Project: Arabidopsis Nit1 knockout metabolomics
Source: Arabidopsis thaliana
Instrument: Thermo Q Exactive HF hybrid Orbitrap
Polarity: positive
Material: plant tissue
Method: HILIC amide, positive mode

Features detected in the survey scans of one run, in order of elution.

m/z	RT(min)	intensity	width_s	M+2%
144.982	0.10	2.8e6	2	-
122.097	0.11	7.8e5	5	-
74.097	0.11	7.0e5	3	-
60.045	0.12	4.3e5	65	-
61.040	0.13	1.6e6	6	-
101.079	0.13	5.5e5	3	-
116.071	0.14	8.5e5	5	-
74.097	0.16	8.3e5	8	-
122.097	0.17	7.3e5	2	-
61.040	0.18	1.5e6	2	-
106.050	0.19	6.2e5	2	-
122.097	0.21	7.4e5	4	-
214.102	0.23	7.5e5	6	-
61.040	0.25	1.3e6	2	-
106.050	0.27	8.4e5	9	-
74.097	0.29	6.7e5	2	-
214.080	0.29	4.9e5	17	-
130.050	0.30	2.9e6	19	-
61.040	0.30	1.5e6	8	-
84.045	0.30	8.7e5	8	-
210.110	0.30	8.6e5	46	-
114.091	0.30	6.7e5	12	-
142.123	0.30	6.1e5	26	-
92.037	0.31	1.2e6	4	-
118.065	0.35	2.0e6	38	-
122.097	0.35	7.8e5	11	-
111.092	0.35	5.0e5	21	-
74.097	0.36	6.8e5	2	-
101.079	0.36	5.4e5	3	-
74.097	0.38	7.3e5	3	-
77.039	0.38	5.2e5	11	-
130.050	0.40	2.0e6	2	-
92.037	0.40	9.8e5	3	-
84.045	0.40	7.8e5	4	-
61.040	0.42	1.6e6	2	-
74.097	0.42	6.5e5	2	-
106.050	0.43	9.8e5	4	-
92.037	0.45	1.1e6	2	-
84.045	0.45	7.8e5	5	-
144.982	0.46	2.9e6	19	-
116.071	0.46	8.2e5	13	-
122.097	0.48	7.5e5	8	-
61.040	0.48	1.5e6	7	-
106.050	0.48	8.9e5	9	-
61.040	0.55	1.5e6	8	-
88.076	0.57	4.1e6	4	-
92.037	0.57	9.9e5	3	-
122.097	0.61	7.6e5	5	-
84.045	0.62	8.4e5	4	-
61.040	0.62	1.5e6	2	-
116.071	0.62	7.5e5	3	-
90.055	0.62	4.5e5	28	-
214.102	0.64	6.3e5	29	-
61.040	0.66	1.6e6	3	-
106.050	0.68	8.1e5	2	-
116.071	0.69	8.2e5	3	-
92.037	0.71	9.2e5	3	-
61.040	0.72	1.5e6	3	-
106.050	0.72	8.1e5	4	-
84.045	0.72	7.6e5	7	-
74.097	0.72	6.6e5	5	-
124.087	0.73	5.7e5	24	-
130.050	0.77	2.1e6	21	-
116.071	0.77	8.0e5	5	4
122.097	0.77	7.6e5	4	-
84.045	0.77	7.3e5	4	-
92.037	0.78	9.6e5	3	-
124.087	0.79	5.9e5	13	-
370.980	0.79	4.8e5	2	-
368.983	0.79	4.3e5	2	-
146.980	0.80	1.4e6	13	-
144.982	0.80	3.1e6	13	-
118.065	0.80	1.6e6	2	-
491.293	0.80	9.4e5	2	-
135.017	0.80	6.4e5	3	-
61.040	0.81	1.5e6	8	-
163.133	0.82	2.4e6	17	-
77.039	0.82	4.7e5	22	-
226.084	0.83	5.1e5	3	-
102.128	0.85	3.8e6	12	-
610.185	0.86	1.9e6	2	40
708.513	0.86	8.7e5	2	14
701.410	0.86	5.7e5	2	-
871.574	0.87	1.3e6	2	19
608.525	0.88	1.4e6	2	-
610.541	0.88	8.1e5	2	-
462.147	0.88	5.2e5	2	-
88.076	0.89	3.8e6	5	-
118.065	0.89	1.7e6	3	-
518.369	0.89	1.2e6	2	6
391.285	0.89	1.2e6	2	-
419.316	0.89	8.6e5	2	-
371.316	0.89	6.5e5	2	-
376.306	0.89	3.6e6	2	-
359.280	0.89	2.3e6	2	-
149.023	0.89	2.1e6	1	-
403.233	0.89	1.9e6	2	-
371.102	0.89	4.1e5	2	-
385.199	0.90	1.2e6	2	-
269.248	0.90	8.8e5	2	-
205.086	0.90	8.6e5	2	-
155.070	0.90	7.7e5	2	-
369.225	0.90	5.6e5	2	-
255.232	0.90	4.6e5	2	-
317.115	0.90	4.6e5	2	-
229.180	0.91	1.2e6	2	-
231.159	0.91	1.0e6	2	-
248.053	0.91	7.5e5	2	-
313.144	0.91	5.8e5	2	-
246.207	0.91	5.5e5	2	-
227.201	0.92	1.1e6	2	-
621.272	0.92	6.9e5	2	-
291.232	0.92	6.9e5	3	-
302.233	0.92	6.3e5	3	-
213.185	0.92	4.2e5	2	-
98.984	0.92	8.2e5	2	-
292.176	0.92	6.7e5	2	-
149.060	0.92	4.2e5	2	-
340.249	0.93	1.7e6	2	-
236.113	0.93	1.4e6	2	-
306.301	0.93	7.6e5	2	-
307.227	0.93	4.3e5	2	-
366.374	0.94	7.2e5	2	-
230.175	0.94	6.4e5	2	-
289.274	0.94	5.9e5	2	-
246.170	0.94	5.1e5	2	-
227.164	0.94	4.8e5	2	-
568.428	0.94	4.6e5	2	-
213.149	0.94	4.4e5	2	-
195.138	0.94	4.3e5	2	-
277.128	0.94	4.2e5	2	-
235.148	0.95	3.9e6	2	-
675.677	0.95	3.6e6	2	-
208.170	0.95	3.6e6	2	-
209.154	0.95	2.4e6	4	-
424.283	0.95	1.9e6	2	-
118.065	0.95	1.8e6	5	-
364.115	0.95	1.7e6	2	-
209.178	0.95	1.6e6	2	-
191.143	0.95	1.1e6	2	-
408.309	0.95	1.1e6	2	-
254.212	0.95	1.0e6	2	-
173.133	0.95	8.9e5	2	-
318.110	0.95	7.0e5	2	-
181.122	0.95	5.7e5	4	-
84.584	0.95	5.6e5	2	-
183.993	0.95	5.3e5	2	-
123.117	0.95	5.2e5	7	-
195.102	0.95	5.2e5	3	-
218.121	0.95	4.7e5	2	-
163.148	0.95	4.7e5	2	-
192.151	0.95	4.4e5	2	-
187.127	0.96	3.7e6	2	-
264.254	0.96	3.6e6	2	-
169.123	0.96	2.4e6	2	-
310.311	0.96	1.3e6	2	-
336.327	0.96	7.3e5	5	-
210.110	0.96	6.2e5	5	-
95.086	0.96	6.1e5	4	-
227.128	0.96	6.0e5	3	-
170.154	0.96	5.0e5	2	-
158.154	0.96	4.1e6	2	-
192.139	0.96	2.9e6	2	-
354.337	0.96	1.2e6	2	-
220.097	0.96	1.1e6	2	-
291.102	0.96	1.1e6	2	-
160.076	0.96	1.1e6	6	-
202.144	0.96	7.6e5	2	-
176.071	0.96	6.9e5	2	-
167.107	0.96	5.9e5	3	-
198.149	0.96	5.5e5	2	-
185.118	0.96	4.7e5	3	-
236.092	0.96	4.2e5	2	-
239.128	0.97	1.2e6	2	-
216.160	0.97	9.1e5	3	-
163.076	0.97	8.3e5	2	-
242.139	0.97	7.1e5	3	-
308.280	0.97	6.2e5	2	-
146.064	0.98	4.0e6	5	-
332.280	0.98	2.7e6	2	-
217.107	0.98	2.1e6	2	-
146.980	0.98	1.3e6	13	-
172.133	0.98	1.2e6	2	-
191.180	0.98	1.2e6	2	-
234.134	0.98	9.9e5	2	-
306.192	0.98	7.1e5	2	-
153.091	0.98	7.0e5	4	-
256.155	0.98	6.8e5	4	-
179.064	0.98	5.5e5	2	-
169.086	0.98	5.2e5	2	-
135.117	0.98	4.6e5	3	-
420.178	0.98	4.6e5	2	-
254.139	0.98	4.3e5	2	-
205.097	0.98	4.2e5	1	-
376.306	0.99	1.1e6	2	-
235.154	0.99	5.2e5	2	-
153.128	0.99	1.7e6	2	-
422.375	0.99	9.2e5	2	-
171.138	0.99	6.6e5	2	-
217.162	0.99	5.1e5	3	-
221.139	0.99	4.3e5	2	-
122.097	1.00	7.1e5	11	-
197.117	1.00	6.6e5	5	-
200.201	1.00	5.2e5	3	-
285.254	1.00	5.1e5	2	-
256.227	1.01	2.4e6	2	8
225.978	1.01	1.6e6	2	-
257.223	1.01	1.3e6	2	-
131.107	1.01	1.2e6	2	-
554.515	1.01	9.2e5	2	-
116.053	1.01	9.1e5	2	-
73.065	1.01	8.6e5	4	-
201.066	1.01	8.2e5	2	-
124.087	1.01	7.1e5	5	-
227.977	1.01	6.9e5	2	-
289.253	1.01	6.7e5	2	-
224.186	1.02	2.3e6	3	-
258.134	1.02	1.2e6	2	-
107.070	1.02	1.1e6	1	-
172.170	1.02	9.2e5	2	-
240.181	1.02	6.9e5	2	-
318.228	1.02	5.9e5	4	-
149.060	1.02	5.5e5	2	-
211.097	1.02	4.8e5	2	-
183.065	1.02	4.1e5	2	-
180.160	1.03	2.9e6	2	-
242.212	1.03	8.6e5	3	-
89.060	1.03	7.4e5	2	-
225.196	1.03	6.1e5	2	-
109.101	1.03	5.6e5	3	-
211.963	1.03	4.7e5	2	-
421.133	1.03	4.5e5	2	-
266.152	1.03	2.7e6	2	-
250.178	1.03	2.1e6	2	-
211.170	1.03	1.9e6	2	-
193.159	1.03	1.4e6	2	-
273.254	1.03	1.1e6	2	-
95.086	1.03	7.5e5	4	-
175.148	1.03	7.4e5	2	-
432.239	1.03	4.5e5	2	-
391.123	1.03	4.2e5	2	-
593.277	1.04	2.9e6	2	-
277.084	1.04	1.2e6	2	-
284.186	1.04	6.0e5	2	-
252.137	1.04	5.2e5	2	-
284.207	1.04	4.5e5	2	-
204.142	1.05	2.3e6	2	-
223.060	1.05	1.4e6	2	-
187.115	1.05	1.2e6	2	-
89.060	1.05	9.6e5	2	-
221.075	1.05	6.0e5	2	-
191.128	1.05	5.3e5	2	-
203.082	1.05	5.2e5	2	-
197.154	1.05	5.1e5	2	-
216.142	1.06	3.6e6	2	-
102.128	1.06	3.6e6	2	-
166.144	1.06	2.8e6	2	-
183.102	1.06	1.3e6	2	-
176.071	1.06	1.3e6	2	-
218.139	1.06	9.8e5	2	-
122.097	1.06	7.2e5	2	-
363.160	1.06	5.1e5	2	-
200.165	1.06	3.7e6	2	-
190.126	1.06	4.6e5	1	-
235.137	1.07	1.5e6	2	-
372.347	1.07	1.4e6	2	-
206.067	1.07	1.1e6	2	-
173.165	1.07	9.0e5	2	-
142.123	1.07	8.5e5	2	-
118.065	1.08	2.1e6	9	-
327.265	1.08	8.0e5	3	-
198.680	1.08	7.3e5	2	-
121.101	1.08	5.3e5	2	-
91.054	1.08	5.0e5	2	-
203.684	1.08	4.3e5	2	-
309.227	1.08	4.3e5	3	-
102.128	1.09	4.0e6	4	-
251.186	1.09	3.8e6	2	-
425.227	1.09	2.0e6	2	-
92.037	1.09	1.3e6	8	-
187.102	1.09	1.1e6	2	-
106.050	1.09	9.8e5	35	-
260.180	1.09	7.8e5	2	-
63.998	1.09	7.0e5	3	-
246.164	1.09	5.7e5	3	-
275.215	1.09	5.6e5	2	-
96.081	1.09	5.2e5	1	-
237.070	1.09	1.1e6	2	-
471.380	1.09	8.9e5	1	-
128.053	1.09	4.3e5	2	-
135.102	1.10	1.5e6	2	-
391.123	1.10	7.0e5	2	-
277.119	1.10	6.7e5	2	-
179.035	1.11	3.6e6	2	50
355.064	1.11	2.7e6	1	-
71.991	1.11	2.5e6	2	-
210.093	1.11	1.3e6	2	-
130.065	1.11	1.1e6	4	-
118.069	1.11	1.1e6	2	-
98.060	1.11	9.6e5	3	-
361.112	1.11	7.9e5	2	-
131.061	1.11	7.7e5	2	-
200.018	1.11	7.3e5	2	-
363.262	1.11	6.7e5	2	-
124.112	1.12	1.9e6	2	-
226.067	1.12	1.8e6	2	-
223.094	1.12	1.6e6	2	-
233.168	1.12	1.5e6	2	-
105.037	1.12	1.3e6	2	-
215.992	1.12	9.4e5	2	-
117.102	1.12	8.5e5	2	-
189.110	1.12	8.5e5	2	-
182.027	1.12	8.0e5	2	-
461.364	1.12	6.4e5	2	-
307.129	1.12	4.7e5	1	-
229.144	1.12	4.2e5	2	-
607.292	1.12	3.8e6	2	6
186.149	1.12	9.4e5	4	-
155.107	1.12	9.0e5	4	-
109.101	1.12	7.9e5	3	-
570.510	1.12	6.2e5	2	-
437.374	1.12	5.9e5	2	-
94.065	1.13	1.9e6	3	-
180.069	1.14	3.5e6	2	-
483.377	1.14	8.8e5	2	-
102.128	1.15	3.8e6	3	-
334.155	1.15	1.9e6	2	-
87.026	1.15	1.6e6	2	-
158.118	1.15	1.5e6	3	-
116.071	1.15	8.1e5	19	-
237.170	1.15	7.2e5	2	-
299.233	1.15	5.1e5	2	-
469.361	1.15	4.9e5	2	-
132.052	1.15	4.4e5	2	-
88.076	1.16	4.0e6	14	-
117.091	1.16	1.8e6	2	-
505.390	1.16	1.2e6	2	-
304.145	1.16	9.2e5	2	-
95.086	1.16	7.3e5	3	-
215.126	1.16	6.2e5	4	-
175.133	1.16	5.6e5	2	-
210.110	1.16	5.5e5	3	-
138.113	1.17	2.4e6	2	-
307.097	1.17	1.7e6	2	13
89.060	1.17	9.4e5	2	-
231.100	1.17	8.1e5	2	-
436.309	1.17	5.8e5	2	-
580.122	1.17	4.8e5	2	-
166.053	1.17	4.7e5	2	-
117.037	1.17	3.7e6	2	-
216.196	1.17	2.7e6	2	-
177.095	1.17	1.7e6	3	-
559.193	1.17	1.1e6	2	-
542.166	1.17	7.1e5	3	-
527.403	1.18	1.2e6	2	-
465.166	1.18	1.2e6	2	-
182.061	1.18	1.1e6	2	-
244.191	1.18	8.3e5	2	-
97.076	1.18	8.1e5	3	-
448.338	1.18	5.8e5	3	-
417.155	1.18	5.5e5	2	-
102.128	1.19	3.7e6	3	-
205.137	1.19	3.1e6	2	-
144.982	1.19	2.6e6	8	-
195.124	1.19	2.6e6	2	-
96.081	1.19	2.4e6	2	-
198.035	1.19	2.4e6	2	-
161.079	1.19	2.3e6	2	-
154.123	1.19	1.6e6	2	-
146.980	1.19	1.3e6	8	-
115.058	1.19	1.2e6	2	-
84.045	1.19	8.9e5	24	-
458.322	1.19	8.8e5	2	-
143.053	1.19	8.8e5	2	-
177.106	1.19	8.1e5	2	-
214.106	1.19	6.6e5	2	-
387.144	1.19	5.9e5	2	-
161.076	1.19	5.6e5	2	-
112.076	1.19	5.5e5	3	-
186.113	1.19	4.7e5	3	-
95.049	1.19	4.2e5	2	-
126.092	1.20	2.3e6	2	-
130.050	1.20	2.0e6	15	-
275.125	1.20	1.4e6	2	-
169.122	1.20	1.0e6	2	-
549.416	1.20	8.1e5	2	-
107.086	1.20	6.6e5	2	-
214.078	1.20	6.4e5	6	-
77.039	1.20	5.5e5	7	-
470.351	1.20	5.0e5	2	-
430.098	1.20	4.7e5	2	-
147.047	1.20	4.0e6	2	-
87.026	1.20	3.8e6	2	-
272.222	1.20	1.7e6	2	-
123.117	1.20	1.7e6	2	-
115.076	1.20	8.1e5	1	-
119.053	1.20	6.5e5	1	-
181.070	1.20	6.4e5	2	-
158.096	1.21	1.4e6	3	-
480.335	1.21	6.7e5	2	-
